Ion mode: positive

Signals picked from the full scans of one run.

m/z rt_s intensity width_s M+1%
317.209 958 1.7e2 5 20
599.410 958 1.7e2 5 -
623.284 959 1.8e3 6 42
601.437 959 1.7e2 8 -
932.632 959 5.0e2 13 52
817.507 959 4.9e2 4 52
310.307 960 7.9e2 6 28
622.277 960 5.0e2 10 -
827.477 962 2.9e2 6 56
789.512 962 2.1e2 4 55
811.497 962 1.2e3 5 56
609.450 962 9.2e2 5 43
806.543 962 3.7e2 5 55
785.450 962 1.8e2 5 -
627.461 963 2.6e2 6 51
838.568 968 5.8e2 5 53
843.526 968 8.3e2 5 47
149.931 968 3.2e2 72 5
336.323 969 1.8e2 5 30
101.069 971 5.0e2 57 -
780.552 972 2.5e2 11 59
639.277 972 2.1e2 5 -
147.932 974 3.4e2 72 -
629.278 976 3.9e2 6 47
705.278 976 1.9e2 9 42
645.255 977 2.6e2 7 -
1235.555 977 2.1e2 4 80
607.230 977 1.3e4 5 -
1229.567 977 2.2e2 7 -
690.288 977 2.0e2 7 54
654.276 977 1.9e2 3 -
607.859 978 1.0e4 5 -
608.846 978 1.0e4 4 -
609.552 978 8.1e3 6 111
1213.574 978 7.2e3 5 78
609.866 978 4.6e3 5 -
610.756 978 4.4e3 5 122
608.184 978 3.5e3 3 -
612.263 978 2.1e3 4 -
655.277 978 1.9e3 7 -
610.345 978 1.4e3 5 -
673.288 978 9.3e2 7 38
612.751 978 4.1e2 5 42
1257.567 978 2.5e2 6 86
609.284 978 1.1e4 5 -
606.279 978 6.2e3 7 -
610.262 978 3.5e3 5 -
622.282 978 8.0e2 9 -
612.054 978 6.1e2 5 -
672.281 978 2.6e2 8 -
695.286 978 2.2e2 7 -
680.314 978 1.6e2 5 65
605.276 979 6.7e2 8 -
637.271 979 3.8e2 8 -
694.292 979 2.8e2 5 -
712.299 979 2.1e2 6 -
680.306 979 1.9e2 6 56
612.551 979 1.6e2 5 -
639.281 979 3.2e3 7 39
623.289 979 1.3e3 7 37
657.293 979 6.3e2 7 31
638.279 979 5.8e2 8 -
606.659 979 4.7e2 5 -
667.283 979 3.6e2 7 56
646.294 979 2.5e2 5 48
648.320 979 2.5e2 5 53
696.298 979 2.1e2 6 49
665.315 979 1.9e2 4 -
1212.562 979 1.8e2 7 -
678.293 979 1.8e2 6 61
713.285 979 1.8e2 3 -
664.316 979 1.7e2 6 -
651.281 980 2.9e3 7 38
656.284 980 9.1e2 8 -
689.283 980 5.1e2 7 -
671.274 980 4.7e2 8 -
701.284 980 2.6e2 8 -
683.280 980 2.0e2 7 62
687.275 980 1.8e2 8 -
608.004 981 8.4e3 7 -
621.276 981 7.1e2 9 -
585.449 982 2.0e3 5 43
567.440 982 1.8e2 4 37
926.584 983 9.4e2 5 60
931.540 983 5.7e2 6 59
947.517 984 1.6e2 5 61
147.931 986 3.3e2 36 -
345.244 995 3.2e2 8 -
149.931 997 3.0e2 37 -
391.277 1000 2.1e3 5 37
149.022 1000 3.9e2 4 -
279.157 1000 2.3e2 4 24
371.312 1002 7.1e2 4 25
738.516 1013 2.0e2 3 46
738.482 1016 2.6e2 2 41
764.529 1016 2.2e3 9 -
766.535 1016 3.2e2 3 25
785.462 1016 2.2e2 10 58
770.492 1016 2.1e2 9 30
585.444 1017 5.4e3 6 48
792.562 1017 3.8e2 6 -
853.403 1017 3.6e2 8 49
856.405 1017 1.8e2 5 29
335.255 1018 6.1e2 6 25
567.440 1018 6.1e2 5 43
307.223 1018 5.4e2 6 23
790.546 1018 3.7e2 6 45
855.405 1020 4.1e2 7 47
788.529 1020 1.9e2 5 42
339.342 1020 7.5e2 4 -
769.488 1020 4.2e2 9 -
338.332 1021 2.0e3 3 -
765.533 1021 1.1e3 9 -
738.485 1022 2.3e2 4 55
738.476 1022 2.0e2 5 63
614.485 1027 5.6e2 15 26
613.481 1029 1.2e3 15 -
557.600 1029 4.0e2 3 47
575.614 1029 2.7e2 3 52
959.573 1029 2.3e2 15 -
954.616 1030 8.4e2 18 56
101.068 1030 6.3e2 76 -
147.931 1036 3.5e2 47 -
149.930 1041 3.5e2 47 4
587.465 1046 9.4e2 4 41
766.545 1046 9.2e2 4 48
771.504 1046 1.8e2 3 49
813.493 1049 1.8e2 5 -
613.480 1049 2.7e3 4 44
792.561 1049 1.5e3 5 49
335.256 1049 4.8e2 4 24
797.517 1049 2.7e2 5 52
881.435 1049 2.5e2 4 54
595.473 1049 2.3e2 4 43
569.415 1050 1.6e2 4 -
766.515 1051 2.3e2 3 -
102.126 1055 4.0e2 6 13
961.572 1068 2.2e3 2 -
754.541 1068 9.8e2 2 45
933.523 1068 9.0e2 2 -
935.550 1068 5.0e2 2 -
854.462 1068 4.1e2 2 -
975.541 1069 1.9e3 3 57
780.551 1069 1.2e3 2 54
732.559 1069 7.0e2 2 -
111.017 1069 6.7e2 7 -
613.478 1069 6.3e2 4 47
954.608 1069 4.7e2 2 -
142.991 1069 4.5e2 3 -
114.959 1069 3.6e2 4 -
758.566 1069 3.6e2 2 -
112.016 1069 3.1e2 4 -
570.508 1069 2.8e2 3 -
966.038 1069 2.5e2 2 119
302.894 1069 2.3e2 3 -
982.650 1069 1.6e2 2 -
100.506 1069 1.2e3 7 -
497.245 1069 1.1e3 3 61
145.953 1069 8.2e2 3 -
291.885 1069 8.1e2 2 -
498.246 1069 7.5e2 3 35
293.881 1069 6.8e2 2 -
252.856 1069 6.4e2 2 -
1039.512 1069 6.1e2 2 60
659.360 1069 5.6e2 3 39
101.508 1069 2.9e2 4 -
1143.431 1069 2.9e2 3 -
1141.434 1069 2.8e2 2 -
295.881 1069 2.7e2 2 -
101.011 1069 2.7e2 6 -
372.791 1069 2.4e2 2 -
100.961 1069 2.2e2 3 -
335.150 1069 2.2e2 3 -
394.736 1069 2.1e2 2 -
370.796 1069 2.0e2 2 -
548.208 1069 1.9e2 2 -
116.958 1069 1.8e2 3 -
274.902 1069 1.7e2 4 -
499.746 1069 1.6e2 2 -
143.955 1070 1.2e3 4 -
184.982 1070 1.0e3 4 14
115.961 1070 8.0e2 4 -
139.987 1070 6.7e2 4 -
138.978 1070 5.3e2 4 -
117.960 1070 4.8e2 4 -
133.977 1070 2.1e2 4 -
103.961 1070 1.9e2 5 -
267.894 1070 1.6e2 4 -
100.013 1070 2.3e2 8 -
182.962 1071 5.0e2 7 18
125.966 1071 2.7e2 8 -
137.965 1071 2.6e2 8 -
178.992 1071 2.1e2 8 18
140.952 1072 4.9e2 10 -
131.930 1073 4.0e2 3 -
133.930 1073 3.7e2 3 -
174.955 1073 2.7e2 2 -
172.957 1073 2.6e2 3 -
108.963 1073 1.7e2 10 -
142.962 1078 1.9e2 45 -
111.970 1078 1.7e2 18 -
258.879 1079 2.3e2 7 -
113.959 1080 9.2e2 31 -
130.967 1080 1.7e2 24 -
246.860 1081 4.9e2 17 12
287.886 1082 3.5e2 18 -
258.877 1082 2.3e2 13 -
186.962 1082 2.2e2 6 -
259.855 1083 2.0e2 25 -
158.960 1085 4.7e2 38 -
186.958 1088 2.3e2 12 -
186.962 1096 2.5e2 5 -
186.958 1103 2.0e2 7 -
186.965 1109 2.2e2 7 -
186.967 1119 2.5e2 6 -
182.970 1120 1.7e2 18 -
186.969 1148 2.2e2 5 -
